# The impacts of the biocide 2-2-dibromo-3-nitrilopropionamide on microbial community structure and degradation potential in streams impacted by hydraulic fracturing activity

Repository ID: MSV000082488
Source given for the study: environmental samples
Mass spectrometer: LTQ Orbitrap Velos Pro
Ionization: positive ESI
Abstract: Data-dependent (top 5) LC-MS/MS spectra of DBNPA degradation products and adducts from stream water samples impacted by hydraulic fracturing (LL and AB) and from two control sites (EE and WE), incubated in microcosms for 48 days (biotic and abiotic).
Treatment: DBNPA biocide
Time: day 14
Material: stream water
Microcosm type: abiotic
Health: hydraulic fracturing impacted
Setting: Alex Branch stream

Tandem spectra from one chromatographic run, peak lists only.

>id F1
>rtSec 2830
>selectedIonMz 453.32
435.3356=100
336.2301=13
209.1661=12
226.1927=6
417.3251=4
210.1501=4
343.3087=2
436.3397=1
326.2822=1
335.2464=1
$$$$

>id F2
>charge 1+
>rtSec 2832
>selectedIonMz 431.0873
414.0800=100
332.1969=29
413.0771=21
210.1490=8
413.2913=7
205.1335=5
431.0847=5
396.0517=4
305.2221=4
306.2172=4
$$$$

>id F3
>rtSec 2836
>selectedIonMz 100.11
72.0682=100
67.6134=8
68.5054=8
59.4116=7
62.9524=6
72.2009=6
97.0490=6
57.2733=6
62.6590=6
75.3758=6
$$$$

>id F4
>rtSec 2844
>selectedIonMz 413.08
413.0765=100
395.0663=33
368.0765=26
395.1244=6
341.0919=2
323.0814=2
377.1133=1
175.0026=1
304.0235=1
$$$$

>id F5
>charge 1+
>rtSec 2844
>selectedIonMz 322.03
304.0240=100
322.0346=31
303.0402=27
$$$$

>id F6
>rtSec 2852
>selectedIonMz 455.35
455.3494=100
436.3363=88
209.1649=24
210.1682=22
337.2316=22
437.3394=9
418.3258=8
336.2283=7
226.1914=7
227.1949=7
$$$$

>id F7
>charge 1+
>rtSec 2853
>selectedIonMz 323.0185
323.0187=100
304.0241=65
295.0238=14
251.0340=11
305.0276=10
306.0761=1
223.0388=1
$$$$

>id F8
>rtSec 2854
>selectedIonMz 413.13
395.0663=100
368.0765=75
395.1245=18
341.0920=6
323.0813=5
377.1132=4
175.0025=2
304.0239=2
$$$$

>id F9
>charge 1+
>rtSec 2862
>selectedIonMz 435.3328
336.2288=100
226.1918=49
435.3340=44
417.3235=38
209.1654=31
210.1494=21
337.2323=14
335.2451=8
418.3267=6
228.1598=6
$$$$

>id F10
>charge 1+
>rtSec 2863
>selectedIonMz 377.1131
349.0818=100
377.1132=63
331.0713=20
321.0507=13
303.0396=3
$$$$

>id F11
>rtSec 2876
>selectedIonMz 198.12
169.9301=100
195.9457=45
193.9300=23
170.9140=20
154.1338=16
170.1541=14
180.0205=11
111.0917=10
180.9350=9
180.1384=8
$$$$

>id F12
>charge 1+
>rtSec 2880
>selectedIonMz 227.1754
210.1682=100
164.1457=22
120.0236=8
100.1120=7
210.1481=6
181.9300=5
183.9458=5
101.1158=5
211.1711=4
136.0053=4
$$$$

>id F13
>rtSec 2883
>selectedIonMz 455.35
455.3492=100
436.3362=94
209.1649=23
210.1682=22
337.2316=22
437.3392=11
336.2282=8
418.3259=8
226.1914=7
227.1949=7
$$$$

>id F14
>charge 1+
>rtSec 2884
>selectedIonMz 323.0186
323.0187=100
304.0241=71
295.0238=13
251.0339=11
305.0276=10
223.0387=1
306.0756=1
175.0020=1
$$$$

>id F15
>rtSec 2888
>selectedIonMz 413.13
395.0663=100
368.0765=71
395.1245=17
323.0814=6
341.0920=6
377.1133=5
175.0027=3
369.0796=2
304.0240=2
$$$$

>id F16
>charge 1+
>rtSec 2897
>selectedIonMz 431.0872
413.0768=100
414.0801=89
216.1231=36
217.1264=34
299.2049=4
395.0671=2
256.1627=2
176.0920=2
159.0652=2
431.0841=1
$$$$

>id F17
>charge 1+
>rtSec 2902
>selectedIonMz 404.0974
386.0669=100
385.0818=18
404.0956=7
359.0598=6
120.0236=3
296.9690=2
203.0620=2
386.2339=1
233.9742=1
184.1032=1
$$$$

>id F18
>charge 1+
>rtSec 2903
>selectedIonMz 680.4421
635.3859=100
636.3896=34
591.3596=8
547.3333=6
353.2175=5
309.1913=5
397.2440=4
265.1651=3
441.2701=3
503.3073=2
$$$$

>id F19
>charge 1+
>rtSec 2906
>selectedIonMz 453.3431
435.3361=100
453.3464=90
436.3394=29
209.1663=18
336.2305=17
226.1929=9
210.1503=5
417.3257=4
343.3091=3
337.2339=2
$$$$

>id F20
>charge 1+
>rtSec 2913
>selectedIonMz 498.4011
481.1051=100
481.3046=51
454.3474=33
159.0922=26
482.1082=24
482.7882=18
382.2357=14
456.0076=12
323.0195=10
337.2114=7
$$$$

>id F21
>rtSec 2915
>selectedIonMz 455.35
436.3362=100
455.3493=100
337.2315=22
209.1649=21
210.1682=20
336.2282=8
437.3392=7
418.3258=7
226.1914=7
227.1948=6
$$$$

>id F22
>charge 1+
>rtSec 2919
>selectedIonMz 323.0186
323.0187=100
304.0241=67
295.0238=13
251.0339=10
305.0275=10
223.0391=1
306.0759=1
175.0023=1
$$$$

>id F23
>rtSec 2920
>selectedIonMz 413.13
395.0663=100
368.0765=58
395.1245=15
323.0815=6
341.0921=6
377.1132=4
175.0027=3
304.0240=2
394.0823=1
$$$$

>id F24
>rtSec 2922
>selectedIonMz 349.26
340.2593=100
321.0506=23
276.7278=20
340.7610=16
303.0400=5
331.0714=5
343.3066=4
331.2541=2
285.2410=2
277.2296=2
$$$$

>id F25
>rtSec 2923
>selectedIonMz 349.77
340.2593=100
340.7609=40
276.7278=26
321.0506=18
322.0346=13
277.2295=8
343.3065=5
303.0401=5
210.1489=4
331.0714=4
$$$$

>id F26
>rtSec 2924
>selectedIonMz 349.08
340.2593=100
340.7609=30
276.7278=26
349.0818=15
321.0506=14
343.3067=5
277.2296=4
227.1754=4
210.1489=4
303.0399=3
$$$$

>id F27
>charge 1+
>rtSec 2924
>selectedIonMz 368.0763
351.0694=100
350.0661=73
368.0754=4
322.0342=2
341.0923=1
$$$$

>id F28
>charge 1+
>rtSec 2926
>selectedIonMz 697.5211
697.5259=100
679.5162=20
471.3572=10
453.3465=8
435.3359=5
343.3090=5
569.4783=4
680.5197=3
661.5056=2
336.2303=2
$$$$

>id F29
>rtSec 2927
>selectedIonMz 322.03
304.0240=100
322.0347=32
303.0402=23
$$$$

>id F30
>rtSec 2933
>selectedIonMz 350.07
340.2592=100
322.0345=54
340.7609=54
350.0660=26
321.0505=24
276.7278=12
277.2295=7
303.0399=6
304.0239=5
331.0713=4
$$$$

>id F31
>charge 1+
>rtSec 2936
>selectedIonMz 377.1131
349.0818=100
377.1132=69
331.0713=20
321.0507=13
303.0398=3
$$$$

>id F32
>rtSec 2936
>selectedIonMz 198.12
169.9301=100
195.9458=38
193.9301=23
180.0207=17
154.1340=16
170.9140=13
170.1541=13
111.0916=10
180.9348=9
180.1382=8
$$$$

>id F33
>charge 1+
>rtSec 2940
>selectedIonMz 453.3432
435.3362=100
453.3464=95
436.3395=30
209.1663=18
336.2306=17
226.1929=10
210.1503=5
417.3257=4
343.3092=3
337.2341=2
$$$$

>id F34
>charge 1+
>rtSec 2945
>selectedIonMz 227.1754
210.1683=100
164.1455=15
120.0237=8
100.1121=4
136.0055=4
181.9302=4
186.1267=4
58.0646=3
128.0520=3
216.7843=3
$$$$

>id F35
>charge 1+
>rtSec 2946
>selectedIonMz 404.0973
386.0669=100
385.0820=18
359.0601=7
404.0950=5
120.0236=3
129.0818=2
295.0866=1
134.8844=1
278.0173=1
245.1950=1
$$$$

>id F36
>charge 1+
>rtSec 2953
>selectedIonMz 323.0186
323.0187=100
304.0241=82
295.0237=14
305.0275=13
251.0339=10
175.0020=1
223.0390=1
306.0762=1
$$$$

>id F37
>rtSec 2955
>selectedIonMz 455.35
436.3362=100
455.3494=89
209.1649=19
337.2316=19
210.1682=18
336.2282=8
418.3258=6
226.1914=6
227.1949=6
437.3393=5
$$$$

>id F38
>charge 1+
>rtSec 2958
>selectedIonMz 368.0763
351.0693=100
350.0661=88
368.0749=4
341.0926=2
322.0351=2
323.0383=1
120.0237=1
$$$$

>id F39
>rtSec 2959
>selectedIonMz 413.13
395.0662=100
368.0764=52
395.1245=13
341.0920=6
323.0814=6
377.1133=3
175.0026=3
304.0239=2
394.0824=2
$$$$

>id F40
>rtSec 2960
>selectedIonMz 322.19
304.0240=100
303.0402=11
295.0237=6
251.0339=4
322.1911=1
$$$$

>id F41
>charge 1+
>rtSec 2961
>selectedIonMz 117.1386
100.1121=100
99.0998=14
66.0081=6
103.0341=5
$$$$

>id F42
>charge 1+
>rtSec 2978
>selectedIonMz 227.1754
210.1682=100
164.1455=11
120.0238=6
100.1120=5
186.0921=4
183.9465=3
101.1157=3
136.0056=3
138.0656=2
145.1143=2
$$$$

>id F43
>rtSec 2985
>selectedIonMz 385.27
368.0765=100
362.7382=46
367.0923=20
350.0658=9
334.7276=9
175.0025=8
356.0556=5
234.1772=3
335.2298=3
322.0357=2
$$$$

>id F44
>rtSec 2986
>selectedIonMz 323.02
323.0187=100
304.0240=82
295.0237=18
305.0275=15
251.0338=14
223.0385=1
$$$$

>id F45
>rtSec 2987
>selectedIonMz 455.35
436.3362=100
455.3494=73
337.2317=17
210.1682=16
209.1649=16
336.2282=6
418.3258=6
226.1914=5
227.1948=4
210.1489=4
$$$$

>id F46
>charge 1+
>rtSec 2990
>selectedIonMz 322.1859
304.0240=100
303.0400=10
277.1281=10
295.0237=7
251.0338=5
259.1175=5
191.0914=2
$$$$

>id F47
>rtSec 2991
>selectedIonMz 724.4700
679.4119=100
680.4155=45
635.3859=9
591.3593=6
353.2175=6
309.1912=5
397.2438=5
441.2699=5
485.2964=3
265.1649=3
$$$$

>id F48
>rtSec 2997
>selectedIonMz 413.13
395.0663=100
368.0765=51
395.1247=13
341.0920=6
323.0814=6
377.1135=3
175.0026=3
304.0241=2
394.0822=2
$$$$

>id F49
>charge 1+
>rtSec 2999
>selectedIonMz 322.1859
304.0241=100
295.0238=42
251.0340=33
305.0276=26
223.0389=3
306.0760=2
175.0021=1
$$$$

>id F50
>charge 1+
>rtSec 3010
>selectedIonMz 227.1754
210.1682=100
164.1454=12
120.0236=8
186.0914=5
181.9293=5
58.0644=4
100.1122=4
136.0062=4
213.2062=4
117.9951=3
$$$$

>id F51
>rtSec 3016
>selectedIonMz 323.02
323.0186=100
304.0240=68
295.0236=19
305.0274=18
251.0338=14
306.0767=2
223.0394=1
175.0021=1
$$$$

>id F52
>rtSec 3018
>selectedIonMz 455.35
436.3362=100
455.3493=85
337.2316=19
209.1649=18
210.1682=16
336.2283=7
418.3258=7
227.1949=6
226.1914=6
437.3393=5
$$$$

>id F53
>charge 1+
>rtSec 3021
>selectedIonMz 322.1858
304.0240=100
277.1281=19
259.1175=9
303.0400=9
295.0235=7
251.0338=5
191.0915=3
173.0809=2
$$$$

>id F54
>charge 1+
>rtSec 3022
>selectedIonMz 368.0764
350.0661=100
351.0694=100
368.0753=6
341.0923=3
322.0347=2
323.0378=2
$$$$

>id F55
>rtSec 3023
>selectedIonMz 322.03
304.0240=100
303.0400=20
322.0346=15
277.1281=15
259.1175=9
191.0913=3
173.0807=1
295.0233=1
$$$$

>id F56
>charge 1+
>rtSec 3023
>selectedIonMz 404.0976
386.0669=100
385.0821=36
404.0940=7
359.0599=6
120.0237=4
394.7844=3
362.9823=2
386.2333=2
395.2745=2
356.4165=2
$$$$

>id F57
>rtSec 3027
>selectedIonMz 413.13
395.0662=100
368.0765=40
395.1250=10
341.0921=7
323.0814=6
377.1133=3
175.0026=3
304.0239=2
394.0823=2
385.0820=1
$$$$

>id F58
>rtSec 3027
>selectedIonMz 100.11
72.0682=100
72.0808=17
78.1044=7
81.9658=7
62.9715=6
50.0763=6
89.0253=5
$$$$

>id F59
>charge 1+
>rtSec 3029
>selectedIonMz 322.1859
304.0241=100
295.0237=52
305.0276=39
251.0339=38
223.0389=3
306.0761=2
175.0019=2
$$$$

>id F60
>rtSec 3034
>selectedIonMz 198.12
169.9301=100
195.9458=40
193.9301=22
170.9140=14
154.1339=12
170.1541=12
111.0918=11
180.0207=10
180.9349=9
187.9405=7
$$$$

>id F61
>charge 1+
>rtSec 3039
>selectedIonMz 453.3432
453.3463=100
435.3361=97
436.3394=30
209.1663=18
336.2305=18
226.1929=10
210.1503=5
417.3257=4
343.3091=3
337.2338=2
$$$$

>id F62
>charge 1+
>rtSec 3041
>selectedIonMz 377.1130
349.0818=100
377.1131=96
331.0713=19
321.0506=13
303.0398=3
$$$$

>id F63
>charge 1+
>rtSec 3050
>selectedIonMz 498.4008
481.3391=100
337.2126=12
355.2235=11
255.1705=9
481.1033=9
471.3544=8
482.3231=7
481.3042=6
463.3275=3
482.1053=3
$$$$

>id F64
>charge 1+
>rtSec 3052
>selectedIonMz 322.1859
304.0240=100
303.0400=7
277.1281=4
295.0237=3
251.0339=3
259.1177=2
175.0019=1
$$$$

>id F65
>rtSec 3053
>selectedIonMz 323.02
304.0240=100
323.0187=80
305.0275=17
295.0237=12
251.0339=9
175.0019=1
$$$$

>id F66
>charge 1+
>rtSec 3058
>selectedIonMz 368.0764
351.0693=100
350.0661=98
368.0751=5
341.0929=2
322.0351=2
323.0380=2
$$$$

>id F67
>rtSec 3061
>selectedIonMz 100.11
72.0682=100
63.8934=4
91.0895=4
72.8896=4
76.9097=4
66.0691=4
$$$$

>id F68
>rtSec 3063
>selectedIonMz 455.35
436.3362=100
455.3494=74
337.2317=18
209.1650=17
210.1682=15
418.3258=6
336.2283=6
227.1949=6
226.1914=5
210.1489=4
$$$$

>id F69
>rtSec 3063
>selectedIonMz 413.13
395.0662=100
368.0765=43
395.1248=12
323.0814=6
341.0921=6
377.1132=2
175.0026=2
304.0237=2
394.0822=2
385.0826=1
$$$$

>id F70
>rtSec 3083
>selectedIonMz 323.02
304.0240=100
323.0186=58
305.0274=14
295.0237=4
251.0339=4
175.0022=2
$$$$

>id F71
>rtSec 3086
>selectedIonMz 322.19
304.0240=100
303.0402=5
175.0024=2
$$$$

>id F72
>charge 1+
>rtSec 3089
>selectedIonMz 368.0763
351.0694=100
350.0661=84
368.0751=4
341.0918=3
323.0374=2
322.0341=1
$$$$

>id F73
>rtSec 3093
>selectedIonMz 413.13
395.0663=100
368.0765=59
395.1244=17
341.0920=6
323.0813=5
377.1133=3
394.0822=3
175.0027=2
304.0240=2
384.0503=2
$$$$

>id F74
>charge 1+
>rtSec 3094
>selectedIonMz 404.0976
386.0670=100
385.0820=42
359.0593=14
404.0939=10
120.0236=4
394.7840=3
136.0053=3
371.2451=2
268.0600=2
122.8716=2
$$$$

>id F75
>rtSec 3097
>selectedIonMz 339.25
330.7383=100
290.7071=53
282.1938=15
330.2464=12
275.7201=6
267.2067=5
210.1490=4
307.2016=3
241.0037=2
227.1756=2
$$$$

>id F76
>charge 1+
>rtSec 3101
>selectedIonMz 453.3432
435.3361=100
453.3464=84
436.3394=28
209.1663=17
336.2305=16
226.1929=9
210.1503=5
417.3256=4
343.3091=2
337.2339=2
$$$$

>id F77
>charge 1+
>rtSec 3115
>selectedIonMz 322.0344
304.0240=100
322.0345=46
303.0403=15
175.0023=1
$$$$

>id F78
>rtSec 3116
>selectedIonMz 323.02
304.0240=100
323.0187=57
305.0275=7
295.0237=2
251.0338=2
175.0022=2
214.0737=1
$$$$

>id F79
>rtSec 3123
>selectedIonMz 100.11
72.0681=100
72.0808=13
69.9357=6
95.1179=6
91.9558=6
52.0195=6
$$$$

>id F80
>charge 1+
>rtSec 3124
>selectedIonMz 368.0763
351.0694=100
350.0661=66
368.0759=3
322.0343=2
341.0923=2
323.0383=2
$$$$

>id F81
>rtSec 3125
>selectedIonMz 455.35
436.3363=100
455.3495=74
209.1650=16
337.2317=16
210.1682=15
418.3258=6
336.2282=6
226.1914=5
227.1949=5
210.1489=4
$$$$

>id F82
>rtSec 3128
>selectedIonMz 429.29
406.7643=100
407.2659=34
411.0610=22
318.9221=10
341.0179=9
412.0464=6
385.0817=2
359.0283=2
393.0511=2
208.9531=2
$$$$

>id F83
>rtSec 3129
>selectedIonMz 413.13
395.0663=100
368.0765=95
395.1242=29
394.0824=6
377.1132=6
341.0921=5
323.0815=5
413.1248=4
384.0504=2
175.0027=2
$$$$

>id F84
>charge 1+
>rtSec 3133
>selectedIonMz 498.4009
453.3455=100
481.1057=30
480.1203=22
481.3405=8
409.0257=7
470.0428=7
369.2387=7
435.1662=5
181.9605=4
224.1016=4
$$$$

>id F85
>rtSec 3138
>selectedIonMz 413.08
413.0766=100
368.0765=32
395.0663=27
395.1241=10
394.0824=2
377.1133=2
341.0920=1
323.0813=1
384.0503=1
366.0872=1
$$$$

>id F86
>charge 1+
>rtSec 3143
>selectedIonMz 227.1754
209.1648=100
227.1754=13
100.1121=10
117.1387=2
$$$$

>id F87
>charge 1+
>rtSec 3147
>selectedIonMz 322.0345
304.0240=100
322.0345=35
303.0403=11
175.0024=2
$$$$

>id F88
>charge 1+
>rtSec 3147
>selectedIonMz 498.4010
302.1960=100
481.3380=57
369.2383=43
467.3229=39
481.1017=33
481.3032=23
337.2118=22
159.0914=11
198.1487=10
241.1544=9
$$$$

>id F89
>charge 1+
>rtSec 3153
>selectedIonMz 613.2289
568.1721=100
505.1040=15
594.4221=13
568.1086=13
413.0774=5
595.0969=4
595.4296=4
471.3538=4
201.1026=3
584.4403=2
$$$$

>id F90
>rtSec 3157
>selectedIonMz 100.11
72.0682=100
58.0645=7
67.9870=7
74.9072=6
75.9001=6
89.8662=6
$$$$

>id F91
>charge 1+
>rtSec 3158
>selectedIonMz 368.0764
351.0693=100
350.0661=74
368.0761=3
341.0921=2
322.0348=2
323.0380=1
$$$$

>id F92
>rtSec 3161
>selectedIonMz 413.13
368.0765=100
395.0663=84
395.1242=32
377.1133=7
394.0824=7
384.0503=7
413.1243=5
341.0919=5
323.0815=4
175.0027=3
$$$$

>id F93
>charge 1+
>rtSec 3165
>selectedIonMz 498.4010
453.3452=100
481.1035=26
480.1247=15
453.1670=12
470.0429=9
481.3392=8
208.0819=5
146.8323=5
434.7421=5
352.6569=5
$$$$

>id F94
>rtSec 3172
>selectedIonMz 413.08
413.0765=100
368.0765=35
395.0663=24
395.1241=12
384.0502=4
394.0823=3
377.1132=2
404.2943=2
341.0919=1
323.0814=1
$$$$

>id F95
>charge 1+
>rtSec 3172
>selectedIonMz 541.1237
524.1171=100
201.1022=79
202.1055=60
523.1125=14
506.0858=3
441.3351=2
449.0678=2
224.2625=2
162.1139=2
340.1162=2
$$$$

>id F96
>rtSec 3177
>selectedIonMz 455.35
436.3363=100
455.3495=75
209.1650=17
337.2317=16
210.1682=16
336.2282=6
418.3258=6
227.1949=5
226.1914=5
210.1489=4
$$$$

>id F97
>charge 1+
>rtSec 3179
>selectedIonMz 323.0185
304.0240=100
323.0186=88
305.0275=11
295.0237=5
251.0338=4
175.0022=2
$$$$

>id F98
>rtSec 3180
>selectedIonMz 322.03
304.0240=100
322.0345=39
303.0403=11
175.0024=1
$$$$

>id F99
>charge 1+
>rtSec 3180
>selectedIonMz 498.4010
481.1028=100
481.3385=67
481.3018=47
482.0619=34
302.1960=28
482.1053=27
337.2126=23
159.0917=21
482.7853=19
454.3465=18
$$$$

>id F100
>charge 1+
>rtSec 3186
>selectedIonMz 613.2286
505.1035=100
568.1713=78
590.3604=67
413.0772=41
568.1105=27
595.0948=25
590.8637=21
594.4191=19
201.1021=15
589.8596=13
$$$$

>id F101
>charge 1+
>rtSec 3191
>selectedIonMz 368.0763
351.0693=100
350.0661=67
368.0757=4
341.0910=2
323.0382=1
322.0354=1
$$$$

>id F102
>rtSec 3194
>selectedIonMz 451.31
428.7774=100
354.2388=23
433.3175=15
424.0454=8
406.0352=3
406.0960=2
337.2127=2
324.2655=2
423.0634=1
336.2285=1
$$$$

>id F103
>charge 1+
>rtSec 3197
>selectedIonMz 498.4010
453.3453=100
481.1046=17
480.1273=17
470.0427=8
480.0732=6
481.3405=6
205.8796=4
364.3452=4
313.3917=4
338.2055=4
$$$$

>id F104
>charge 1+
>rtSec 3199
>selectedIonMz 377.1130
349.0818=100
377.1131=97
331.0713=20
321.0507=13
303.0395=3
$$$$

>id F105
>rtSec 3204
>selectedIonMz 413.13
368.0765=100
395.0663=70
395.1241=39
384.0503=9
394.0824=8
377.1133=7
413.1247=5
341.0919=4
323.0815=3
366.0874=3
$$$$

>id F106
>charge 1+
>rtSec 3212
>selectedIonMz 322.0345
304.0240=100
322.0345=37
303.0402=13
175.0022=1
$$$$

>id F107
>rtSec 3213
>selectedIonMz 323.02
304.0240=100
323.0186=79
305.0275=12
295.0237=6
251.0339=4
175.0023=2
$$$$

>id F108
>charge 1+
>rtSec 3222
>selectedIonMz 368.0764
351.0694=100
350.0661=66
368.0754=5
341.0928=2
323.0381=2
322.0345=1
$$$$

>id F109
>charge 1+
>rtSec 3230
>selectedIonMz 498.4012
453.3458=100
480.1298=30
481.1060=17
461.1323=6
203.2056=5
163.1553=5
389.7054=5
231.0599=5
180.0458=5
195.1161=4
$$$$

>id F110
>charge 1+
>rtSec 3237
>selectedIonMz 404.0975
386.0671=100
385.0820=30
395.2775=12
359.0588=11
371.2445=9
404.0917=5
331.7444=4
376.0436=3
394.8141=3
373.2174=3
$$$$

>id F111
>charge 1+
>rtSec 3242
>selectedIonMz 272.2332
128.1433=100
255.1705=69
255.0754=65
120.0234=62
253.9102=54
136.0057=53
231.9975=52
189.9685=50
254.8486=45
245.0378=44
$$$$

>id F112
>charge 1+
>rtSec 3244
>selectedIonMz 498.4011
454.2815=100
481.3035=90
481.3409=62
481.1053=59
482.3244=58
337.2137=38
418.2598=27
454.1048=26
482.0655=25
354.2408=25
$$$$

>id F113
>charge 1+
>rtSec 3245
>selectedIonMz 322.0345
304.0240=100
322.0346=39
303.0403=14
221.1366=2
175.0022=1
$$$$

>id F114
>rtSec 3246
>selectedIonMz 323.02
304.0240=100
323.0186=78
305.0275=12
295.0237=4
251.0339=3
175.0023=1
$$$$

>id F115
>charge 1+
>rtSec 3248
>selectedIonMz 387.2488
369.2381=100
337.2120=45
355.2228=32
387.2487=15
210.1489=5
227.1754=4
228.1594=4
242.1751=4
259.2016=2
$$$$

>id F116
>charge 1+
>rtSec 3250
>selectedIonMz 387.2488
369.2382=100
337.2121=40
355.2229=32
370.2417=15
338.2156=4
356.2263=4
227.1755=4
228.1594=3
242.1752=3
210.1489=2
$$$$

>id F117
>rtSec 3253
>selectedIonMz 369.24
337.2120=100
351.0691=30
210.1489=18
369.2383=11
242.1752=8
228.1594=7
350.0660=7
227.1755=5
$$$$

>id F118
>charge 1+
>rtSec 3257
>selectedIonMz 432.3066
415.0825=100
320.9193=41
322.9163=32
388.0925=12
210.9506=8
208.9532=7
318.9220=6
354.8948=3
415.1332=3
415.2119=3
$$$$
